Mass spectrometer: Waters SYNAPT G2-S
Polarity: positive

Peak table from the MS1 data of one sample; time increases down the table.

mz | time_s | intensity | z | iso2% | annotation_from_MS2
349.237 | 351 | 2.5e3 | - | - |
313.220 | 356 | 1.8e5 | 1 | - |
253.143 | 356 | 2.1e4 | - | - |
180.102 | 356 | 1.2e4 | - | - |
275.125 | 356 | 8.5e3 | - | - |
123.117 | 356 | 4.6e3 | - | - |
203.107 | 356 | 4.1e3 | - | - |
455.224 | 356 | 2.5e3 | - | - |
249.112 | 360 | 5.9e3 | - | - |
274.114 | 360 | 2.9e3 | - | - |
300.217 | 365 | 1.3e6 | 1 | - |
159.117 | 365 | 8.2e5 | - | - | C12H15+
245.115 | 365 | 6.2e5 | - | - |
163.076 | 365 | 3.8e5 | - | - | C10H11O2+
205.122 | 365 | 3.7e5 | - | - |
117.071 | 365 | 2.7e5 | - | - |
115.055 | 365 | 6.5e4 | - | - |
145.065 | 365 | 5.8e4 | - | - |
131.086 | 365 | 5.6e4 | - | - |
119.086 | 365 | 4.7e4 | - | - |
147.081 | 365 | 3.0e4 | - | - |
263.126 | 365 | 2.8e4 | - | - |
268.099 | 365 | 2.6e4 | - | - |
128.063 | 365 | 2.5e4 | - | - |
105.070 | 365 | 1.3e4 | - | - |
187.112 | 365 | 1.0e4 | - | - |
203.071 | 365 | 7.3e3 | - | - |
157.101 | 365 | 7.0e3 | - | - |
455.188 | 365 | 6.7e3 | - | - |
247.094 | 365 | 6.2e3 | - | - |
143.086 | 365 | 5.2e3 | - | - |
499.215 | 365 | 5.0e3 | - | - |
299.201 | 365 | 4.3e3 | - | - |
118.065 | 365 | 4.3e3 | - | - |
141.070 | 365 | 3.8e3 | - | - |
317.211 | 365 | 3.7e3 | - | - |
121.065 | 365 | 3.6e3 | - | - |
269.190 | 365 | 3.2e3 | - | - |
291.120 | 368 | 9.8e3 | - | - |
419.130 | 368 | 8.1e3 | - | - |
449.177 | 368 | 5.7e3 | - | - |
219.102 | 373 | 8.2e5 | - | - | C13H15O3+
310.201 | 373 | 7.7e5 | 1 | - |
191.107 | 373 | 5.5e5 | - | - | C12H15O2+
145.102 | 373 | 1.8e5 | - | - |
173.096 | 373 | 6.6e4 | - | - |
457.204 | 373 | 4.2e4 | - | - |
411.162 | 373 | 2.9e4 | - | - |
566.264 | 373 | 2.5e4 | - | - |
251.128 | 373 | 1.6e4 | - | - |
607.307 | 373 | 1.3e4 | - | - |
297.167 | 373 | 8.7e3 | - | - |
235.131 | 373 | 7.7e3 | - | - |
273.109 | 373 | 6.0e3 | - | - |
332.183 | 373 | 5.6e3 | - | - |
354.227 | 373 | 5.0e3 | - | - |
331.227 | 373 | 5.0e3 | - | - |
121.102 | 373 | 4.4e3 | - | - |
365.121 | 373 | 3.9e3 | - | - |
153.070 | 373 | 3.8e3 | - | - |
223.169 | 373 | 2.8e3 | - | - |
177.128 | 377 | 7.3e4 | - | - | C12H17O+
358.258 | 377 | 3.4e4 | 1 | - |
505.240 | 377 | 2.2e4 | - | - |
288.159 | 377 | 2.0e4 | 1 | - |
535.250 | 377 | 1.5e4 | - | - |
281.172 | 377 | 8.2e3 | - | - |
490.263 | 377 | 8.0e3 | 1 | - |
271.205 | 377 | 5.9e3 | - | - |
310.142 | 377 | 4.5e3 | - | - |
149.096 | 377 | 4.2e3 | - | - |
253.195 | 377 | 3.6e3 | - | - |
481.205 | 377 | 3.6e3 | - | - |
383.166 | 377 | 2.9e3 | - | - |
367.136 | 380 | 1.6e4 | - | - |
303.120 | 380 | 6.9e3 | - | - |
396.272 | 380 | 5.5e3 | - | - |
337.252 | 380 | 4.7e3 | - | - |
327.144 | 380 | 3.7e3 | - | - |
283.151 | 380 | 2.5e3 | - | - |
344.243 | 385 | 1.6e4 | - | - |
285.185 | 385 | 8.8e3 | - | - |
453.173 | 385 | 7.2e3 | - | - |
237.148 | 385 | 4.1e3 | - | - |
549.265 | 385 | 3.9e3 | - | - |
293.136 | 385 | 3.6e3 | - | - |
305.185 | 385 | 2.4e3 | - | - |
302.233 | 389 | 1.3e5 | - | - |
231.141 | 389 | 4.1e4 | - | - |
274.144 | 389 | 2.8e4 | - | - |
135.117 | 389 | 1.3e4 | - | - |
413.177 | 389 | 6.8e3 | - | - |
295.152 | 389 | 6.2e3 | - | - |
435.198 | 389 | 4.2e3 | - | - |
107.086 | 389 | 2.6e3 | - | - |
287.200 | 389 | 2.6e3 | - | - |
567.204 | 394 | 2.3e5 | - | - | C25H36NaO13+
344.188 | 394 | 4.5e3 | - | - |
293.172 | 394 | 3.9e3 | - | - |
249.110 | 394 | 3.6e3 | - | - |
233.116 | 394 | 3.3e3 | - | - |
217.032 | 394 | 3.1e3 | - | - |
314.233 | 397 | 5.5e5 | 1 | - |
303.086 | 397 | 1.5e5 | - | - |
338.232 | 397 | 8.6e4 | - | - |
356.243 | 397 | 6.7e4 | 1 | - |
159.117 | 397 | 2.9e4 | - | - |
205.123 | 397 | 2.2e4 | - | - |
163.076 | 397 | 2.1e4 | - | - |
117.071 | 397 | 9.0e3 | - | - |
107.050 | 397 | 6.3e3 | - | - |
277.142 | 397 | 5.7e3 | 1 | - |
439.194 | 397 | 4.5e3 | 1 | - |
279.157 | 397 | 4.3e3 | - | - |
451.193 | 397 | 2.8e3 | - | - |
273.110 | 397 | 2.5e3 | - | - |
295.188 | 402 | 6.2e3 | - | - |
453.209 | 402 | 6.0e3 | - | - |
326.232 | 402 | 4.8e3 | - | - |
299.200 | 402 | 4.8e3 | - | - |
379.245 | 402 | 4.6e3 | - | - |
204.087 | 402 | 4.5e3 | - | - |
138.056 | 402 | 3.4e3 | - | - |
358.259 | 406 | 1.6e5 | - | - |
355.263 | 406 | 1.5e4 | - | - |
229.125 | 406 | 1.4e4 | - | - |
199.022 | 406 | 5.9e3 | - | - |
321.168 | 406 | 5.9e3 | - | - |
373.273 | 406 | 5.8e3 | - | - |
151.076 | 406 | 4.4e3 | - | - |
291.157 | 406 | 3.1e3 | - | - |
567.204 | 409 | 2.8e5 | 1 | - |
351.180 | 409 | 4.4e4 | - | - |
591.313 | 409 | 3.5e4 | - | - |
161.133 | 409 | 2.6e4 | - | - |
357.279 | 409 | 2.1e4 | 1 | - |
391.173 | 409 | 1.2e4 | - | - |
403.136 | 409 | 1.1e4 | 1 | - |
453.172 | 409 | 4.7e3 | - | - |
281.173 | 409 | 4.5e3 | - | - |
485.234 | 409 | 4.5e3 | - | - |
353.193 | 409 | 4.2e3 | - | - |
354.134 | 409 | 4.1e3 | - | - |
144.991 | 409 | 3.8e3 | - | - |
277.178 | 409 | 3.1e3 | - | - |
391.209 | 409 | 3.0e3 | - | - |
333.168 | 409 | 3.0e3 | - | - |
295.151 | 409 | 2.7e3 | - | - |
411.104 | 409 | 2.4e3 | - | - |
209.118 | 414 | 3.3e4 | - | - |
340.248 | 414 | 1.5e4 | - | - |
300.159 | 414 | 1.2e4 | - | - |
261.110 | 414 | 9.4e3 | 1 | - |
489.245 | 418 | 1.0e5 | - | - |
255.211 | 418 | 4.8e4 | - | - |
441.209 | 418 | 2.9e4 | - | - |
311.145 | 418 | 1.1e4 | - | - |
203.071 | 418 | 9.8e3 | - | - |
265.178 | 418 | 5.9e3 | - | - |
305.173 | 418 | 5.8e3 | - | - |
437.214 | 418 | 5.5e3 | - | - |
378.261 | 418 | 5.2e3 | - | - |
199.148 | 418 | 3.5e3 | - | - |
399.325 | 418 | 3.5e3 | - | - |
215.180 | 418 | 2.9e3 | - | - |
232.997 | 418 | 2.7e3 | - | - |
317.137 | 418 | 2.4e3 | - | - |
407.241 | 418 | 2.4e3 | - | - |
247.169 | 418 | 2.4e3 | - | - |
314.174 | 423 | 7.0e3 | - | - |
405.152 | 426 | 8.8e5 | 1 | - |
365.160 | 426 | 1.8e5 | - | - |
161.133 | 426 | 1.6e5 | 1 | - |
414.300 | 426 | 8.3e4 | - | - |
387.141 | 426 | 6.7e4 | - | - |
211.062 | 426 | 2.2e4 | - | - |
361.096 | 426 | 1.1e4 | - | - |
301.143 | 426 | 1.1e4 | - | - |
347.148 | 426 | 1.0e4 | - | - |
427.133 | 426 | 1.0e4 | 1 | - |
119.086 | 426 | 8.4e3 | - | - |
377.229 | 426 | 7.4e3 | - | - |
172.976 | 426 | 5.7e3 | - | - |
201.127 | 426 | 5.6e3 | - | - |
319.154 | 426 | 4.9e3 | - | - |
207.138 | 426 | 4.7e3 | - | - |
273.147 | 426 | 4.2e3 | - | - |
203.143 | 426 | 4.2e3 | - | - |
173.133 | 426 | 3.3e3 | - | - |
403.106 | 426 | 2.4e3 | - | - |
342.264 | 431 | 1.4e4 | 1 | - |
261.146 | 431 | 8.1e3 | - | - |
337.252 | 431 | 4.5e3 | - | - |
443.224 | 431 | 4.0e3 | 1 | - |
250.178 | 431 | 3.4e3 | - | - |
591.313 | 435 | 4.0e4 | - | - |
380.277 | 435 | 3.3e4 | - | - |
357.279 | 435 | 2.7e4 | - | - |
275.162 | 435 | 1.1e4 | - | - |
533.310 | 435 | 2.9e3 | - | - |
235.169 | 435 | 2.5e3 | - | - |
288.290 | 438 | 6.6e4 | - | - |
271.188 | 438 | 4.3e3 | - | - |
137.060 | 438 | 2.4e3 | - | - |
577.335 | 438 | 2.4e3 | - | - |
319.190 | 443 | 3.2e3 | - | - |
263.162 | 446 | 2.6e3 | - | - |
327.157 | 446 | 2.6e3 | - | - |
275.162 | 451 | 1.2e4 | - | - |
449.251 | 451 | 3.0e3 | - | - |
350.254 | 455 | 2.9e3 | 1 | - |
398.241 | 459 | 7.3e3 | - | - |
261.183 | 459 | 3.6e3 | 1 | - |
317.136 | 459 | 2.7e3 | - | - |
413.266 | 463 | 5.9e3 | 1 | - |
347.256 | 471 | 4.5e3 | - | - |
239.162 | 471 | 3.5e3 | - | - |
337.234 | 474 | 1.5e4 | - | - |
285.203 | 474 | 1.1e4 | - | - |
337.104 | 479 | 2.0e4 | - | - |
161.133 | 479 | 6.0e3 | - | - |
311.258 | 483 | 6.7e3 | - | - |
307.188 | 483 | 5.5e3 | - | - |
332.331 | 487 | 2.6e4 | - | - |
359.240 | 487 | 2.5e4 | 1 | - |
241.178 | 491 | 1.1e4 | - | - |
271.188 | 494 | 4.0e3 | - | - |
289.154 | 503 | 3.1e3 | - | - |
139.988 | 503 | 2.7e3 | - | - |
365.136 | 516 | 6.5e4 | 1 | - |
620.294 | 516 | 8.8e3 | - | - |
335.219 | 516 | 4.3e3 | - | - |
335.125 | 519 | 3.5e5 | - | - |
313.235 | 519 | 5.0e3 | - | - |
654.383 | 519 | 4.8e3 | - | - |
149.023 | 519 | 4.6e3 | - | - |
521.969 | 523 | 3.8e4 | 3 | - |
536.645 | 523 | 3.8e4 | - | - |
551.320 | 523 | 2.8e4 | 3 | - |
771.459 | 523 | 2.6e4 | - | - |
793.472 | 523 | 1.9e4 | - | - |
565.995 | 523 | 1.4e4 | 3 | - |
727.432 | 523 | 1.2e4 | - | - |
815.986 | 523 | 8.0e3 | - | - |
564.342 | 523 | 6.5e3 | - | - |
725.456 | 523 | 5.1e3 | - | - |
552.323 | 523 | 3.2e3 | - | - |
277.214 | 523 | 2.4e3 | - | - |
639.379 | 527 | 3.1e4 | - | - |
617.367 | 527 | 3.1e4 | - | - |
661.394 | 527 | 2.5e4 | - | - |
683.407 | 527 | 1.4e4 | 2 | - |
637.404 | 527 | 1.0e4 | - | - |
301.141 | 527 | 8.4e3 | 1 | - |
705.421 | 527 | 6.4e3 | - | - |
529.315 | 531 | 1.8e4 | - | - |
485.289 | 531 | 7.6e3 | - | - |
573.342 | 531 | 6.9e3 | 2 | - |
463.274 | 531 | 3.4e3 | - | - |
727.458 | 536 | 2.1e4 | - | - |
441.263 | 536 | 6.3e3 | - | - |
595.380 | 539 | 1.8e4 | - | - |
551.355 | 539 | 1.0e4 | - | - |
683.432 | 539 | 8.7e3 | - | - |
283.225 | 539 | 6.9e3 | - | - |
327.251 | 539 | 6.8e3 | - | - |
507.330 | 539 | 3.4e3 | - | - |
313.214 | 539 | 3.4e3 | - | - |
678.477 | 539 | 3.0e3 | - | - |
331.225 | 544 | 4.3e3 | - | - |
375.250 | 544 | 3.7e3 | - | - |
309.204 | 548 | 1.6e4 | - | - |
363.251 | 548 | 3.2e3 | - | - |
297.240 | 551 | 1.9e4 | 1 | - |
517.370 | 556 | 1.0e4 | - | - |
341.266 | 556 | 9.3e3 | 1 | - |
577.518 | 556 | 9.1e3 | 1 | 12 |
603.534 | 556 | 8.5e3 | 1 | 15 |
473.345 | 556 | 6.5e3 | - | - |
561.396 | 556 | 4.1e3 | - | - |
385.292 | 559 | 5.1e3 | 1 | - |
429.319 | 559 | 2.4e3 | - | - |
173.079 | 564 | 7.8e3 | 1 | - |
144.102 | 564 | 2.4e3 | 1 | - |
311.256 | 567 | 6.4e4 | 1 | - |
355.282 | 567 | 2.1e4 | 1 | - |
170.097 | 567 | 5.4e3 | - | - |
337.235 | 572 | 1.1e4 | - | - |
217.105 | 572 | 5.9e3 | 1 | - |
256.264 | 572 | 3.6e3 | - | - |
215.126 | 572 | 2.7e3 | 1 | - |
399.308 | 576 | 7.5e3 | 1 | - |
443.334 | 576 | 4.8e3 | - | - |
229.141 | 576 | 3.9e3 | - | - |
325.271 | 584 | 1.2e4 | - | - |
369.297 | 584 | 2.4e3 | - | - |
550.628 | 603 | 3.1e3 | 1 | - |
413.266 | 634 | 5.6e3 | 1 | - |
393.297 | 639 | 7.9e3 | 1 | - |
441.297 | 666 | 2.5e3 | 1 | - |
493.350 | 686 | 2.6e3 | - | - |
661.465 | 697 | 3.0e3 | - | - |
610.183 | 734 | 3.6e3 | 1 | 36 |
553.389 | 747 | 1.1e4 | - | - |
684.202 | 758 | 2.6e3 | 1 | 48 |
685.434 | 775 | 2.6e3 | - | - |
124.088 | 794 | 9.3e3 | - | - |
230.141 | 797 | 3.1e3 | - | - |
122.097 | 797 | 3.0e3 | - | - |
604.538 | 797 | 2.7e3 | - | - |
247.167 | 802 | 2.4e3 | - | - |
130.959 | 806 | 5.3e3 | - | - |
133.930 | 806 | 3.8e3 | - | - |
131.930 | 809 | 4.5e3 | - | - |
142.977 | 809 | 2.9e3 | - | - |
113.964 | 822 | 1.6e4 | 1 | - |
141.959 | 826 | 2.6e3 | - | - |
137.988 | 834 | 9.9e3 | 1 | - |
130.967 | 834 | 3.1e3 | - | - |
